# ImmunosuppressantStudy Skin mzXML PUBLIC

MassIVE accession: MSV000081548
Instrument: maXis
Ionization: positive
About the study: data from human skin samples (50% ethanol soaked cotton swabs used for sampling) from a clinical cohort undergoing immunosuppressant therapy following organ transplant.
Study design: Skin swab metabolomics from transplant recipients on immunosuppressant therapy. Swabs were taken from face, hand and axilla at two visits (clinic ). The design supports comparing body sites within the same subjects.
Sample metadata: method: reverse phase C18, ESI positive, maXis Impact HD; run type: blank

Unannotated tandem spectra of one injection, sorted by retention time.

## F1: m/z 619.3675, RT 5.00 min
strong (>30%): 477.989 540.005 558.016
medium (5-30%): 289.947 291.938 331.954 351.961 352.937 393.970 413.976 415.972 455.988 475.995 541.007

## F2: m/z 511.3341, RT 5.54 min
strong (>30%): 467.259 468.263
medium (5-30%): 91.056 99.043 123.114 136.071 154.098 161.138 171.104 227.127 399.237 400.242 509.301 511.334

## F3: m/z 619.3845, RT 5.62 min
strong (>30%): 477.989 540.006 558.017
medium (5-30%): 227.129 289.944 331.953 351.962 353.955 393.970 413.975 415.973 455.989 475.994 541.008

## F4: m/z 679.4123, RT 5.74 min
strong (>30%): 677.372 679.419
medium (5-30%): 83.055 97.069 109.102 113.063 169.108 184.075 227.126 253.163 275.209 297.170 427.316 511.626

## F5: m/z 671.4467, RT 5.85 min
strong (>30%): 671.447
medium (5-30%): 108.087 165.090 167.074 227.129 228.139 237.149 245.139 261.228 317.216 377.232 397.214 509.227 653.450

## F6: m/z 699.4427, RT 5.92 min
strong (>30%): 699.442
medium (5-30%): 201.163 217.141 511.351 696.369 697.426
weak (<5%): 179.124 184.072 213.110 220.115 227.101 227.135 240.140 394.242

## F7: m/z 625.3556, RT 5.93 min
strong (>30%): 622.028 623.031
medium (5-30%): 477.989 540.007
weak (<5%): 393.969 413.977 455.989 475.992 478.993 541.010 558.015 625.354

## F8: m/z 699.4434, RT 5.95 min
strong (>30%): 699.444
medium (5-30%): 107.087 167.104 189.121 213.116 223.135 227.128 261.188 277.198 343.211 401.232 511.352 696.408 697.415

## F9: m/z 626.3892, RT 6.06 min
strong (>30%): 623.031 624.032
medium (5-30%): 177.088 188.014 330.953 349.966 393.975 456.984 476.994 478.993 541.007 542.006 559.021 622.959

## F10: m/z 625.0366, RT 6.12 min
strong (>30%): 622.029 623.031
medium (5-30%): 393.970 477.989 540.006 558.016
weak (<5%): 413.975 455.986 475.991 541.008

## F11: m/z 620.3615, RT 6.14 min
strong (>30%): 477.989 540.006 558.016
medium (5-30%): 287.949 289.944 290.927 331.955 353.954 393.971 413.977 415.974 455.987 475.995 541.013

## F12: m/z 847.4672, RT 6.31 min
strong (>30%): 847.466
medium (5-30%): 123.053 213.122 227.129 228.130 245.134 279.201 314.283 330.131 437.320 487.336 591.224 604.279 659.355

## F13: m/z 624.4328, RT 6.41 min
strong (>30%): 622.029
medium (5-30%): 477.989 540.005 558.016
weak (<5%): 393.973 413.978 455.988 475.994

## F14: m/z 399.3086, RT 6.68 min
strong (>30%): 399.307
medium (5-30%): 109.098 133.978 149.147 175.133 263.134 273.164 298.170 311.967 315.155 349.129
weak (<5%): 129.021 326.202 379.309

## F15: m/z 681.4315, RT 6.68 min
strong (>30%): 681.434
medium (5-30%): 121.029 184.069 215.144 227.124 247.170 251.170 365.257 456.218 493.322 679.429
weak (<5%): 105.067 151.111 177.173

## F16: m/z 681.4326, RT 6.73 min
strong (>30%): 681.431
medium (5-30%): 107.088 173.125 187.114 217.141 227.129 363.216 421.217 493.344 627.426 678.429 678.479 679.408 679.469

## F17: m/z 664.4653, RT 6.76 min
strong (>30%): 81.069 147.116 149.098 664.468
medium (5-30%): 111.081 167.105 184.072 189.108 227.126 295.199 321.240 329.335 645.394 661.426

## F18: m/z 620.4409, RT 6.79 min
strong (>30%): 540.005
medium (5-30%): 289.942 329.954 331.954 351.960 393.971 413.975 415.971 455.987 475.995 477.989 541.007 558.018 620.448

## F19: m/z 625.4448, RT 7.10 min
strong (>30%): 622.028 623.030
medium (5-30%): 393.970 455.985 477.990 540.005 541.008 558.017
weak (<5%): 475.996

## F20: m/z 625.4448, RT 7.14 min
strong (>30%): 622.029 623.031
medium (5-30%): 393.972 455.985 477.989 540.004 541.007 558.017
weak (<5%): 351.959 353.950 415.971 475.991

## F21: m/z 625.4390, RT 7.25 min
strong (>30%): 622.028 623.031
medium (5-30%): 475.988 477.989 540.005
weak (<5%): 331.955 393.973 415.969 455.989 541.006 558.015

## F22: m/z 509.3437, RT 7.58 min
strong (>30%): 509.343
medium (5-30%): 105.037 111.079 127.114 133.103 147.118 193.080 196.982 221.117 231.152 258.279 304.228 506.336 507.351

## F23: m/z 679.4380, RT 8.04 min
strong (>30%): 679.440
medium (5-30%): 175.096 184.073 197.079 348.220 423.197 495.260 505.345 506.351 551.327 552.343 676.480 677.403 677.466

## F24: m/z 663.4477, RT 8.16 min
strong (>30%): 209.079 663.449
medium (5-30%): 87.047 184.076 211.103 369.226 407.204 408.201 409.225 439.202 495.264 503.329 552.325 607.395

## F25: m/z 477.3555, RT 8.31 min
strong (>30%): 477.353
medium (5-30%): 85.102 95.076 177.094 191.107 225.086 250.067 305.130 306.143 362.198 363.201 365.190 459.346 475.451

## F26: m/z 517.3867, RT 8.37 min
strong (>30%): 261.146 517.380
medium (5-30%): 95.088 121.068 135.116 146.103 163.112 233.114 235.131 261.286 262.152 417.376 503.309 515.453

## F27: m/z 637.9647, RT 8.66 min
strong (>30%): 117.094 173.154 183.100 193.091 635.449 636.446
medium (5-30%): 137.095 145.128 174.154 277.179 289.146 311.295 329.217 369.253

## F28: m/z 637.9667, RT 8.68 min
strong (>30%): 115.113 282.279 635.446 636.455
medium (5-30%): 151.114 167.110 173.153 175.130 227.088 311.294 451.230 578.409 589.431 634.435

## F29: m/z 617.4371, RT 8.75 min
strong (>30%): 333.167 617.438
medium (5-30%): 331.151 334.170 336.194 363.223 475.992 477.978 540.010 558.031 614.430 615.414 615.456 615.579

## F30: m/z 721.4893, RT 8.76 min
strong (>30%): 719.504 721.485
medium (5-30%): 125.099 187.144 217.143 227.126 239.123 463.269 465.247 466.251 505.350 511.393 533.377 718.494

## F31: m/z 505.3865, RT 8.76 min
strong (>30%): 505.386
medium (5-30%): 85.100 109.067 161.100 163.112 169.106 205.122 237.140 253.929 263.128 298.099 457.282 503.289 503.406

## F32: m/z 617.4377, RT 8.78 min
strong (>30%): 617.438
medium (5-30%): 227.122 331.151 333.165 335.179 363.217 393.968 477.990 540.008 558.012 615.434
weak (<5%): 177.089 331.954 364.216

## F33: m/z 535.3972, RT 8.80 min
strong (>30%): 282.280 535.396
medium (5-30%): 137.100 143.952 175.112 207.132 281.296 283.284 295.148 299.309 300.307 367.172 532.405 533.379

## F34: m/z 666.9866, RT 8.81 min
strong (>30%): 109.067 115.111 117.093 173.152 175.136 184.077 231.201 233.175 293.136 387.270 413.269 664.494 665.345 665.469

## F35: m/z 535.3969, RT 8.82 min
strong (>30%): 535.395
medium (5-30%): 281.298 282.280
weak (<5%): 131.074 175.038 209.071 239.116 277.177 283.288 392.840 421.180 533.285 533.346 533.378

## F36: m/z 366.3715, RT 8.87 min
strong (>30%): 81.071 111.080 114.097 121.110 155.091 164.162 181.082 223.094 225.115 285.303 349.349 366.374

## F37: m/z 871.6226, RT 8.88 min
strong (>30%): 117.090 175.136 176.130 233.175 311.159 313.202 317.209 407.306 425.207 429.284 448.307 479.366 869.581 871.620

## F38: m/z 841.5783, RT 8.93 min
strong (>30%): 87.046 203.126 233.172 841.566
medium (5-30%): 125.100 145.090 175.134 205.125 229.146 255.156 280.203 359.205 533.333 585.341

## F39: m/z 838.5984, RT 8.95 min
strong (>30%): 87.045
medium (5-30%): 117.092 175.132 203.128 233.176 261.171 319.205 457.268 563.431 585.372 649.409 684.471 836.618 838.597

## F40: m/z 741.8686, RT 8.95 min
strong (>30%): 262.254
medium (5-30%): 115.078 117.093 175.131 233.169 233.224 263.257 300.293 485.291 532.510 544.507 545.514 562.526 739.524

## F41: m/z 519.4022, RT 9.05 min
strong (>30%): 263.162
medium (5-30%): 217.121 264.165 519.408
weak (<5%): 121.065 159.122 265.162 517.327

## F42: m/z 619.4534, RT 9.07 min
strong (>30%): 393.975 415.972 475.998 477.989 540.006 558.015 619.451
medium (5-30%): 361.235 412.367 413.974 433.341 455.985 494.012 617.452

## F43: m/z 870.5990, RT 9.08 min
strong (>30%): 87.046 157.127 203.129 204.135 233.176 475.289 867.616 870.596
medium (5-30%): 117.093 175.137 200.122 251.128 261.172 292.217

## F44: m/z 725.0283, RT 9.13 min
strong (>30%): 109.102 115.113 117.092 133.103 151.114 173.153 175.136 195.097 231.193 294.136 445.256 543.378 721.522 722.519

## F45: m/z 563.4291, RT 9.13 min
strong (>30%): 563.428
medium (5-30%): 215.152 267.266 279.121 279.155 282.277 310.310 311.315 361.255 427.181 560.525 561.316 561.367 561.474

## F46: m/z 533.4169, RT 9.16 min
strong (>30%): 533.418
medium (5-30%): 101.073 249.144 282.279 318.150 531.397
weak (<5%): 109.065 121.101 151.072 183.112 201.019 276.205 298.345 531.328

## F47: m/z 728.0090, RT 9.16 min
strong (>30%): 728.009
medium (5-30%): 115.112 125.020 147.118 173.153 213.166 245.153 261.149 262.258 345.204 417.227 429.283 446.263 496.328

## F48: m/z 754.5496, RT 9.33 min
strong (>30%): 87.051 117.089 173.155 175.133 205.165 221.136 227.203 231.199 233.174 235.128 313.201 349.259 371.248 751.532

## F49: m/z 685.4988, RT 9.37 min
strong (>30%): 401.230 685.501
medium (5-30%): 147.003 295.904 375.214 400.227 402.237 403.236 412.366 683.491
weak (<5%): 273.052 317.185 429.264 429.319

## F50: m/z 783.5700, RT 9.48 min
strong (>30%): 95.055 124.087 173.153 175.130 231.193 293.188 369.268 371.238 445.305 501.276 546.384 681.473 699.450 716.520

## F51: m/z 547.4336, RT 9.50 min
strong (>30%): 263.162
medium (5-30%): 264.164 547.430
weak (<5%): 545.368

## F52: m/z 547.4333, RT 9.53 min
strong (>30%): 263.163
medium (5-30%): 264.165 547.432
weak (<5%): 265.164

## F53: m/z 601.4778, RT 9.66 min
strong (>30%): 261.146
medium (5-30%): 262.151 345.206 347.217 601.480
weak (<5%): 113.063 181.086 243.105 299.836 343.227 344.231 472.227 599.458 599.517

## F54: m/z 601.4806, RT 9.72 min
strong (>30%): 261.147 601.480
medium (5-30%): 238.079 247.014 259.127 262.148 265.122 275.162 319.188 345.200 365.031 400.762 599.248 599.541

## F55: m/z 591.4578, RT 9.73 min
strong (>30%): 591.460
medium (5-30%): 118.126 138.069 177.115 179.074 219.103 267.135 306.177 467.306 546.321 570.717 588.546 588.879 589.434

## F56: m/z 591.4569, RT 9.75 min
strong (>30%): 591.458
medium (5-30%): 223.093 244.087 264.178 281.251 309.156 310.316 365.225 418.308 421.184 526.114 588.899 589.347 589.432

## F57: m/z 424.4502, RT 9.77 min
strong (>30%): 424.452
medium (5-30%): 93.069 99.055 105.002 123.042 123.077 172.174 200.199 224.098 228.234 256.305 297.146 321.208 373.311

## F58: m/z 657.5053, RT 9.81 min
strong (>30%): 317.172 657.503
medium (5-30%): 195.974 205.085 318.176 319.191 343.222 345.205 347.222 361.228 362.238 463.234 655.455 655.506

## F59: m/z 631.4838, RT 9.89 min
strong (>30%): 347.219
medium (5-30%): 197.122 209.081 301.178 309.184 319.201 348.221 349.233 581.307 628.759 629.427 629.455 629.497 631.476

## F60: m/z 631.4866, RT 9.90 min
strong (>30%): 347.219
medium (5-30%): 147.013 190.040 209.080 255.925 287.220 295.902 348.223 349.224 350.209 520.583 629.103 631.483
weak (<5%): 251.104

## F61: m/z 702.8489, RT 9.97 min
strong (>30%): 158.965 226.952
medium (5-30%): 87.047 90.979 159.975 188.030 200.957 285.936 289.903 362.923 392.134 430.914 559.851 657.381
